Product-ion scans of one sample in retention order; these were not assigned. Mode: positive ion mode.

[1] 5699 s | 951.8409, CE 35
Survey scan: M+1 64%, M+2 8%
431.092[9], 697.614[37], 698.758[10], 701.529[6], 935.872[100], 937.065[40]

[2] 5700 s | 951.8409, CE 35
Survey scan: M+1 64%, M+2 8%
431.040[4], 432.309[10], 583.842[4], 671.311[3], 684.540[4], 697.886[9], 698.742[14], 699.799[4], 702.302[7], 936.839[100], 937.962[30]

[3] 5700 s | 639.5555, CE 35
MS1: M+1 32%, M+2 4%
186.964[3], 205.014[6], 219.087[7], 233.197[5], 247.268[4], 249.279[4], 257.324[3], 303.142[3], 312.768[3], 314.231[3], 317.268[3], 331.357[4], 345.151[4], 359.396[4], 368.865[4], 371.296[24], 375.206[5], 386.784[16], 387.457[28], 389.229[100], 404.960[8], 407.284[26], 419.389[4], 430.217[4], 513.466[6], 553.470[20], 554.591[4], 579.484[6], 593.518[5], 607.290[4], 609.627[3], 611.056[5], 611.693[12], 620.674[21], 621.519[98], 622.453[11]

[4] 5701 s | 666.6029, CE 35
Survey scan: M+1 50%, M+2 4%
253.077[6], 309.296[13], 311.687[14], 320.866[7], 333.374[9], 334.992[15], 400.317[10], 410.232[10], 428.396[8], 438.530[10], 439.207[9], 451.450[12], 452.351[6], 464.267[11], 465.169[9], 467.550[6], 534.398[8], 536.283[6], 539.402[12], 545.224[6], 550.298[12], 568.779[11], 576.119[13], 583.609[6], 589.660[8], 604.456[26], 610.706[7], 617.476[23], 620.552[15], 621.497[18], 625.426[16], 630.621[7], 635.091[14], 648.074[85], 648.751[100], 649.597[57]

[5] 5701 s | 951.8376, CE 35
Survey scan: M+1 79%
431.177[8], 671.915[5], 697.560[33], 698.653[11], 701.265[5], 934.343[6], 935.788[100], 936.909[47], 951.837[4]

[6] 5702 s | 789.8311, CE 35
253.914[11], 352.029[9], 353.181[24], 419.291[8], 445.544[15], 453.513[14], 493.684[9], 509.253[9], 522.366[9], 536.491[33], 549.487[11], 554.701[11], 565.736[8], 585.025[15], 592.295[12], 593.208[9], 602.600[10], 624.816[15], 634.328[9], 639.644[11], 641.966[24], 645.554[10], 647.626[9], 658.410[10], 659.692[38], 687.886[28], 691.764[9], 712.356[8], 727.870[16], 729.732[25], 731.368[13], 744.530[21], 745.683[22], 754.233[15], 771.571[100], 772.432[54]

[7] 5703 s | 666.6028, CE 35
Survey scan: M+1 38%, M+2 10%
238.092[5], 296.353[6], 305.154[7], 333.276[7], 379.187[6], 384.411[8], 385.388[5], 395.317[7], 400.484[7], 401.303[6], 431.281[6], 436.468[9], 465.321[11], 466.533[6], 471.421[9], 477.461[16], 480.184[6], 490.892[6], 533.187[6], 547.625[5], 560.757[14], 581.327[7], 583.597[6], 604.214[5], 606.570[11], 607.305[8], 612.461[8], 620.538[31], 621.434[10], 623.228[17], 630.416[6], 631.065[6], 632.386[9], 647.960[66], 648.622[100], 649.460[57]

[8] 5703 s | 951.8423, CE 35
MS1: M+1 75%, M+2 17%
431.273[14], 432.265[3], 433.357[4], 669.816[4], 670.766[4], 671.779[5], 683.625[3], 697.644[39], 698.555[13], 701.578[13], 934.182[3], 935.879[100], 936.947[31]

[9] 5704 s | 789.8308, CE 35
255.243[13], 255.927[14], 302.984[17], 325.841[23], 433.497[14], 459.328[16], 478.833[18], 491.271[14], 507.422[35], 510.538[17], 519.422[23], 524.692[17], 535.510[27], 536.543[32], 559.495[28], 563.658[15], 620.750[19], 621.947[27], 631.607[20], 639.258[15], 655.711[17], 661.277[18], 673.449[16], 684.324[14], 703.655[33], 708.435[17], 714.872[29], 715.838[15], 743.522[41], 744.664[45], 753.303[23], 759.683[16], 769.857[22], 771.566[100], 772.539[44], 774.199[44]

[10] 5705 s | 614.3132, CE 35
251.188[13], 263.172[9], 282.305[11], 294.903[14], 325.250[11], 359.095[8], 369.340[10], 381.378[8], 383.361[11], 403.274[6], 407.200[9], 415.413[10], 429.353[12], 476.834[7], 478.370[12], 482.943[9], 509.418[10], 510.728[15], 514.917[11], 521.511[9], 525.502[12], 539.279[11], 547.428[10], 553.332[17], 555.160[33], 567.514[42], 568.481[21], 569.335[12], 571.209[12], 577.730[23], 579.192[11], 583.320[10], 595.462[47], 596.445[100], 597.597[19], 599.227[8]

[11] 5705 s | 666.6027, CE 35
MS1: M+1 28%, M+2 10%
283.262[9], 311.341[8], 337.303[8], 338.204[11], 342.265[6], 344.410[7], 371.289[7], 384.421[5], 386.290[13], 415.446[5], 416.470[6], 417.325[6], 435.459[6], 440.375[8], 456.366[10], 459.353[6], 482.771[9], 489.170[6], 495.198[5], 506.486[6], 521.892[13], 558.435[7], 562.256[5], 565.430[8], 576.411[5], 583.756[8], 608.515[11], 619.479[15], 622.062[6], 623.360[37], 632.419[15], 638.857[7], 640.793[7], 649.805[24], 650.670[100], 659.824[10]

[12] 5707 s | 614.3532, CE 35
213.197[8], 309.174[8], 316.980[6], 353.412[8], 361.289[9], 386.723[7], 409.113[8], 415.407[42], 429.196[13], 442.292[13], 457.139[9], 483.680[7], 491.656[8], 509.439[18], 510.527[7], 511.613[10], 521.175[8], 534.468[9], 539.447[11], 550.540[7], 551.347[10], 553.724[12], 554.549[11], 556.416[13], 561.333[15], 567.491[68], 568.649[46], 569.709[6], 570.969[11], 573.163[16], 577.721[15], 578.805[12], 579.689[8], 595.497[88], 596.508[100], 597.333[72]

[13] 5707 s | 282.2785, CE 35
95.061[4], 109.026[6], 123.129[4], 135.107[5], 137.066[3], 149.135[8], 151.165[5], 153.118[3], 163.190[9], 184.204[4], 191.210[4], 198.143[6], 212.161[3], 226.204[5], 247.288[86], 265.155[100], 266.035[9], 267.081[3]

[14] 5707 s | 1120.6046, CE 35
561.344[11], 601.404[12], 641.718[25], 662.684[20], 723.965[11], 789.503[9], 806.595[9], 832.078[7], 860.016[37], 887.926[51], 891.493[21], 919.906[10], 948.021[28], 950.153[16], 962.575[7], 990.240[12], 999.267[11], 1029.924[19], 1033.294[100], 1046.706[64], 1059.973[15], 1064.834[45], 1074.022[19], 1076.049[6], 1078.218[52], 1083.733[33], 1084.643[19], 1091.741[14], 1097.153[54], 1101.448[56], 1103.149[57], 1112.130[12]

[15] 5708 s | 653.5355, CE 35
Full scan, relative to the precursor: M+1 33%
383.219[4], 387.155[8], 401.287[3], 403.401[8], 404.409[4], 406.808[4], 443.471[5], 600.602[3], 635.595[100], 636.674[64]

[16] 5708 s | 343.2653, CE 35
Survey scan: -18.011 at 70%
109.079[3], 123.075[4], 249.248[3], 301.241[3], 307.160[4], 324.336[32], 325.268[100]

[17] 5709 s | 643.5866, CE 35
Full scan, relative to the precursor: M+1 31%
228.237[6], 287.034[7], 312.324[7], 313.379[6], 325.308[9], 331.178[7], 352.927[5], 355.202[9], 373.381[7], 389.469[29], 390.474[19], 391.461[19], 392.232[22], 393.246[11], 406.696[5], 408.712[8], 409.837[9], 411.133[13], 431.476[11], 433.059[10], 447.381[12], 460.105[7], 513.379[7], 566.470[5], 567.453[7], 583.467[10], 585.701[12], 594.377[8], 596.688[7], 597.938[7], 599.729[7], 601.976[10], 611.782[15], 624.753[56], 625.490[100], 626.270[35]

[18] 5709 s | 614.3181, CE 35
181.231[7], 211.144[8], 282.297[11], 351.223[15], 361.294[7], 393.251[8], 397.271[10], 399.412[13], 405.066[13], 406.831[7], 415.310[28], 481.407[21], 487.517[9], 497.573[6], 509.504[26], 510.548[7], 521.027[9], 526.511[6], 533.387[8], 539.289[12], 540.321[9], 551.197[11], 553.017[11], 553.627[11], 554.669[12], 567.533[43], 568.510[33], 569.325[20], 570.463[12], 571.506[6], 572.842[23], 577.702[16], 579.557[20], 595.586[91], 596.377[100], 597.356[47]

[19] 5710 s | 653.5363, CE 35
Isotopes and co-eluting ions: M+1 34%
265.320[6], 384.984[4], 387.215[8], 389.226[6], 403.331[7], 406.811[3], 439.310[4], 443.443[5], 599.498[7], 635.652[100], 636.648[66]

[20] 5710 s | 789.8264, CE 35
335.381[7], 393.389[7], 420.376[6], 451.481[9], 459.311[9], 471.537[9], 476.499[7], 491.483[6], 509.440[38], 521.729[14], 527.315[9], 528.951[7], 561.209[10], 583.872[12], 587.301[9], 597.477[9], 603.409[8], 613.639[6], 631.651[8], 655.261[8], 685.709[11], 689.758[6], 696.983[16], 727.889[14], 729.914[8], 730.743[11], 733.668[22], 743.151[10], 743.983[8], 745.148[6], 747.264[7], 753.463[9], 758.345[25], 766.292[8], 771.363[100], 772.474[44]

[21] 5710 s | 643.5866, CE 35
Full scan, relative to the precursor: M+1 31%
254.064[17], 269.324[12], 289.258[12], 361.003[21], 370.390[11], 371.872[11], 389.650[14], 391.398[30], 426.200[16], 427.493[15], 431.456[17], 448.271[14], 457.277[13], 458.870[17], 507.543[17], 509.444[15], 518.496[12], 519.509[10], 523.172[30], 527.516[10], 531.717[11], 563.430[15], 577.366[27], 583.834[34], 587.796[14], 591.232[10], 598.080[34], 599.742[16], 601.740[12], 607.562[12], 608.451[31], 612.417[16], 624.076[11], 625.781[100], 626.684[73], 627.584[34]

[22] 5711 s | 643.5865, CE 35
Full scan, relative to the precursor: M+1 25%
192.970[9], 221.229[9], 312.261[8], 312.863[7], 331.210[8], 372.249[9], 389.185[19], 391.258[15], 392.350[19], 393.336[10], 407.985[7], 421.354[12], 433.092[20], 454.316[11], 469.349[8], 499.589[8], 509.621[8], 513.759[11], 527.387[8], 567.624[11], 568.903[17], 578.940[11], 583.510[21], 584.434[8], 585.646[12], 597.004[25], 597.728[23], 601.651[11], 607.714[11], 611.610[15], 613.376[8], 615.520[9], 624.816[100], 625.582[79], 626.521[24], 634.231[9]

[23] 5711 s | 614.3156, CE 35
265.303[6], 315.296[8], 316.153[6], 323.127[13], 415.396[11], 425.237[5], 429.462[8], 435.227[6], 462.723[6], 466.467[9], 469.357[7], 483.182[16], 489.521[6], 495.192[9], 509.351[6], 510.358[7], 511.742[5], 519.542[8], 521.322[6], 537.380[6], 539.499[5], 541.373[10], 546.878[8], 553.576[30], 555.249[9], 567.598[70], 568.448[30], 569.548[16], 570.694[10], 578.253[14], 579.357[8], 581.905[10], 592.882[6], 595.613[69], 596.507[100], 597.422[80]

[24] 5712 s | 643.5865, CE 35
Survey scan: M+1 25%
265.205[7], 281.131[10], 283.025[7], 311.035[8], 331.302[11], 369.373[8], 389.658[39], 391.290[7], 403.328[8], 405.437[16], 418.761[11], 432.426[10], 449.166[16], 452.036[11], 458.054[7], 459.072[10], 471.042[8], 509.457[15], 523.408[8], 551.465[8], 577.377[8], 585.113[10], 585.861[7], 598.102[7], 599.597[11], 600.874[15], 601.768[19], 603.009[8], 608.865[43], 609.699[9], 614.312[13], 615.779[12], 623.558[17], 625.913[76], 626.946[100], 627.664[58]

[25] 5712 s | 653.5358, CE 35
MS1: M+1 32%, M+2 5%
247.161[3], 323.353[7], 383.262[4], 387.113[6], 389.372[3], 401.405[5], 403.332[9], 599.638[4], 608.141[4], 635.594[100], 636.623[70], 637.480[5]

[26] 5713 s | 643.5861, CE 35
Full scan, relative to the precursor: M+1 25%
231.198[8], 321.265[7], 331.322[11], 335.267[8], 371.431[7], 372.281[9], 389.440[14], 390.169[7], 391.109[7], 392.120[14], 397.229[7], 410.058[7], 412.462[7], 431.072[7], 433.151[7], 445.491[7], 499.268[10], 509.660[11], 513.789[7], 515.500[7], 555.434[16], 562.583[7], 566.409[8], 567.255[11], 583.471[13], 585.683[6], 590.711[6], 596.197[10], 597.471[20], 599.384[13], 601.809[6], 607.408[11], 608.401[6], 624.667[53], 625.577[100], 626.501[24]

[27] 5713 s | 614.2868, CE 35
253.294[7], 264.808[14], 271.162[10], 307.235[9], 321.364[8], 375.212[8], 379.371[14], 388.870[10], 405.323[8], 415.373[33], 422.386[10], 425.310[28], 428.928[11], 443.528[15], 459.434[8], 483.362[10], 511.999[29], 533.061[9], 543.457[9], 547.679[11], 550.586[9], 553.415[33], 554.750[19], 564.564[20], 567.630[57], 568.498[14], 569.632[7], 571.341[25], 572.988[13], 579.429[8], 581.402[18], 585.277[13], 593.380[15], 595.641[100], 596.577[81], 597.332[71]

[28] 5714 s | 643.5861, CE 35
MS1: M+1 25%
253.109[7], 331.327[14], 335.329[7], 351.252[7], 356.301[8], 389.377[12], 401.753[6], 410.652[7], 421.971[8], 433.313[8], 459.266[13], 467.743[10], 510.784[7], 512.369[7], 519.619[10], 523.181[12], 528.675[5], 531.296[10], 540.456[6], 554.969[6], 561.910[10], 567.490[8], 568.569[6], 582.850[7], 585.630[10], 586.703[9], 590.896[10], 598.252[14], 599.291[10], 608.196[6], 609.330[8], 611.999[8], 616.598[5], 625.616[31], 626.516[100], 627.524[49]

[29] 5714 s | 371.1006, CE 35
352.359[16], 353.393[13], 355.168[100]

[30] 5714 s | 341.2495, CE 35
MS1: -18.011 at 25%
109.023[3], 121.054[5], 135.048[5], 142.984[5], 158.993[5], 169.052[5], 173.055[8], 247.212[8], 295.262[5], 305.340[4], 312.346[3], 323.210[100], 325.083[5]

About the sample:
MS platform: LTQ-FT (Thermo Fisher Scientific)
Sample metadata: a blank or control run
Project: LC-MS analysis of parsley
